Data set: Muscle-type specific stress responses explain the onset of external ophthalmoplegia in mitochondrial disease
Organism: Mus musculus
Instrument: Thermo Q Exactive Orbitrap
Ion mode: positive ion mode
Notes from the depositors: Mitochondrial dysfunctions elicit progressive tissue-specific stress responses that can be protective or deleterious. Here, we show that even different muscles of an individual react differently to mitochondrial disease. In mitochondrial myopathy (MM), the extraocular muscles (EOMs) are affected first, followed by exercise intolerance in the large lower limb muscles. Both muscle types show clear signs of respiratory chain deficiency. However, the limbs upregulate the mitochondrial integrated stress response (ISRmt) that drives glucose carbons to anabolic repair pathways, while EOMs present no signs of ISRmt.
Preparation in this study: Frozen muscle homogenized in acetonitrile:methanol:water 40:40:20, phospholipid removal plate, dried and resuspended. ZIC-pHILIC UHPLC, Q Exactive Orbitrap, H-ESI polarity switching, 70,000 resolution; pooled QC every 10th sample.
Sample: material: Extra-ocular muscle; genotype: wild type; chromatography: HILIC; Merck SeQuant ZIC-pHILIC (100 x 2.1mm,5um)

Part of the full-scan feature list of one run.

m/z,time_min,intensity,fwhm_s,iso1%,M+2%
386.326,2.21,6.2e5,19,-,-
321.315,2.21,5.7e5,22,-,-
590.426,2.21,5.3e5,14,-,-
338.363,2.21,3.4e5,8,-,-
415.341,2.21,3.3e5,7,-,-
351.253,2.21,2.9e5,10,-,-
181.159,2.21,2.6e5,8,-,-
394.352,2.23,2.0e6,15,23,-
350.326,2.23,1.8e6,19,-,-
328.284,2.23,1.4e6,17,-,-
360.274,2.23,1.3e6,16,-,-
460.254,2.23,1.2e6,16,-,-
299.222,2.23,1.2e6,19,-,-
302.269,2.23,1.2e6,28,-,-
414.321,2.23,1.1e6,19,-,-
332.279,2.23,1.1e6,17,-,-
243.195,2.23,8.6e5,24,-,-
339.208,2.23,8.3e5,15,-,-
354.337,2.23,8.1e5,17,-,-
444.332,2.23,8.1e5,19,-,-
246.152,2.23,7.5e5,10,-,-
331.248,2.23,7.3e5,21,-,-
356.371,2.23,7.2e5,23,-,-
321.242,2.23,6.5e5,33,-,-
408.278,2.23,6.3e5,23,-,-
339.253,2.23,6.2e5,16,-,-
399.250,2.23,5.7e5,16,-,-
378.264,2.23,4.5e5,9,-,-
359.261,2.23,2.9e5,8,-,-
302.232,2.25,2.1e6,27,-,-
263.237,2.25,1.8e6,21,-,-
309.206,2.25,1.7e6,17,-,-
458.347,2.25,1.5e6,16,-,-
283.227,2.25,1.5e6,19,-,-
450.379,2.25,1.3e6,19,27,-
446.348,2.25,1.3e6,19,-,-
316.248,2.25,1.2e6,15,-,-
344.243,2.25,1.1e6,16,-,-
321.206,2.25,1.0e6,20,-,-
346.258,2.25,9.7e5,26,-,-
381.202,2.25,8.7e5,14,-,-
325.139,2.25,8.3e5,19,-,-
327.216,2.25,7.9e5,22,-,-
339.289,2.25,6.8e5,23,-,-
337.237,2.25,6.8e5,26,-,-
280.235,2.25,6.5e5,17,-,-
336.217,2.25,6.0e5,20,-,-
307.263,2.25,6.0e5,16,-,-
344.207,2.25,5.8e5,13,-,-
396.259,2.25,5.7e5,16,-,-
427.305,2.25,5.6e5,16,-,-
329.232,2.25,5.6e5,20,-,-
333.299,2.25,5.0e5,15,-,-
366.204,2.25,4.7e5,8,-,-
437.265,2.25,4.4e5,8,-,-
350.232,2.25,4.2e5,13,-,-
319.226,2.25,4.2e5,9,-,-
334.295,2.25,3.9e5,7,-,-
69.070,2.25,3.5e5,9,-,-
283.263,2.27,1.8e6,23,-,-
357.300,2.27,1.4e6,17,-,-
317.268,2.27,1.1e6,12,-,-
271.190,2.27,1.1e6,19,-,-
297.206,2.27,8.0e5,21,-,-
385.273,2.27,7.3e5,17,-,-
362.253,2.27,5.1e5,12,-,-
304.248,2.27,4.2e5,14,-,-
326.305,2.27,4.1e5,9,-,-
291.232,2.27,4.0e5,13,-,-
570.282,2.27,4.0e5,8,-,-
293.211,2.29,2.1e6,17,-,-
354.248,2.29,2.0e6,14,24,-
269.211,2.29,1.9e6,16,23,-
358.259,2.29,1.4e6,17,-,-
281.211,2.29,1.3e6,17,-,-
255.159,2.29,1.2e6,22,-,-
295.263,2.29,1.2e6,20,-,-
370.258,2.29,1.1e6,15,-,-
283.190,2.29,9.0e5,26,-,-
308.222,2.29,8.6e5,15,-,-
372.347,2.29,8.3e5,21,-,-
287.222,2.29,8.2e5,14,-,-
340.248,2.29,8.0e5,17,-,-
295.190,2.29,7.9e5,19,-,-
370.295,2.29,7.8e5,21,-,-
300.289,2.29,7.7e5,21,-,-
422.348,2.29,7.5e5,16,-,-
337.201,2.29,7.4e5,19,-,-
229.180,2.29,6.6e5,30,-,-
249.185,2.29,6.5e5,21,-,-
269.247,2.29,6.4e5,24,-,-
265.252,2.29,6.4e5,29,-,-
412.290,2.29,6.0e5,12,-,-
326.268,2.29,5.6e5,15,-,-
354.285,2.29,5.5e5,13,-,-
314.232,2.29,5.2e5,14,-,-
358.222,2.29,5.0e5,10,-,-
342.227,2.29,4.8e5,12,-,-
163.148,2.29,4.4e5,15,-,-
340.211,2.29,4.4e5,13,-,-
319.190,2.29,4.4e5,7,-,-
414.285,2.29,4.1e5,9,-,-
421.258,2.29,3.3e5,9,-,-
362.290,2.31,1.7e6,16,-,-
278.248,2.31,1.7e6,20,-,-
345.263,2.31,1.7e6,16,-,-
462.342,2.31,1.6e6,16,32,-
392.310,2.31,1.5e6,20,-,-
334.251,2.31,1.4e6,20,-,-
296.258,2.31,1.4e6,17,-,-
257.175,2.31,1.4e6,17,-,-
368.264,2.31,1.4e6,13,-,-
376.342,2.31,1.2e6,24,-,-
375.310,2.31,1.2e6,19,-,-
253.180,2.31,1.2e6,21,-,-
343.248,2.31,1.2e6,15,-,-
334.310,2.31,1.2e6,15,-,-
300.700,2.31,1.1e6,31,51,-
297.279,2.31,1.1e6,19,-,-
304.212,2.31,1.0e6,17,-,-
272.186,2.31,1.0e6,15,-,-
380.337,2.31,1.0e6,14,-,-
336.311,2.31,9.7e5,19,-,-
330.227,2.31,8.9e5,19,-,-
288.217,2.31,8.6e5,21,-,-
318.228,2.31,8.6e5,17,-,-
286.238,2.31,8.6e5,19,-,-
306.243,2.31,8.5e5,21,-,-
342.264,2.31,8.5e5,19,-,-
391.316,2.31,8.5e5,22,-,-
280.103,2.31,8.4e5,14,-,-
308.280,2.31,8.2e5,16,-,-
255.232,2.31,8.1e5,20,-,-
305.211,2.31,8.0e5,24,-,-
353.232,2.31,7.9e5,19,-,-
275.200,2.31,7.7e5,19,-,-
307.190,2.31,7.7e5,20,-,-
442.337,2.31,7.7e5,15,-,-
392.337,2.31,7.6e5,16,-,-
339.217,2.31,7.6e5,19,-,-
298.274,2.31,7.5e5,21,-,-
279.195,2.31,7.5e5,15,-,-
293.247,2.31,7.5e5,22,-,-
320.222,2.31,7.2e5,21,-,-
330.272,2.31,7.0e5,15,-,-
376.269,2.31,6.9e5,10,-,-
374.254,2.31,6.8e5,14,-,-
286.201,2.31,6.6e5,21,-,-
265.216,2.31,6.2e5,26,-,-
619.613,2.31,6.2e5,17,-,-
344.222,2.31,6.2e5,14,-,-
347.279,2.31,6.2e5,16,-,-
403.305,2.31,6.1e5,10,-,-
335.222,2.31,6.1e5,30,-,-
299.185,2.31,6.0e5,10,-,-
329.153,2.31,5.7e5,20,-,-
342.300,2.31,5.7e5,12,-,-
376.233,2.31,5.7e5,14,-,-
292.227,2.31,5.6e5,17,-,-
315.204,2.31,5.5e5,14,-,-
524.298,2.31,5.5e5,9,-,-
301.237,2.31,5.4e5,14,-,-
370.331,2.31,5.3e5,12,-,-
460.327,2.31,5.3e5,14,-,-
324.289,2.31,5.3e5,15,-,-
341.196,2.31,5.2e5,10,-,-
347.298,2.31,5.1e5,12,-,-
357.311,2.31,5.0e5,12,-,-
312.225,2.31,4.7e5,12,-,-
273.206,2.31,4.6e5,9,-,-
311.294,2.31,4.4e5,12,-,-
329.005,2.31,4.0e5,13,-,-
424.218,2.33,1.7e6,14,-,-
255.195,2.33,1.4e6,14,-,-
328.248,2.33,1.0e6,19,-,-
320.207,2.33,1.0e6,17,-,-
281.174,2.33,8.0e5,17,-,-
267.232,2.33,7.6e5,19,-,-
404.228,2.33,7.6e5,16,-,-
325.201,2.33,6.3e5,17,-,-
332.243,2.33,5.9e5,27,-,-
367.269,2.33,4.8e5,10,-,-
273.170,2.35,2.1e6,16,-,-
82.053,2.35,1.9e6,45,-,-
241.180,2.35,1.7e6,20,-,-
239.164,2.35,1.6e6,16,-,-
101.060,2.35,1.5e6,20,-,-
293.196,2.35,1.4e6,12,-,-
265.196,2.35,1.1e6,27,-,-
251.200,2.35,9.7e5,21,-,-
341.232,2.35,9.5e5,19,-,-
279.159,2.35,9.3e5,23,-,-
334.186,2.35,8.2e5,24,-,-
272.222,2.35,7.8e5,29,-,-
199.169,2.35,6.8e5,33,-,-
259.190,2.35,6.7e5,19,-,-
241.216,2.35,6.2e5,17,-,-
300.253,2.35,6.1e5,14,-,-
300.217,2.35,5.5e5,19,-,-
308.295,2.35,5.5e5,20,-,-
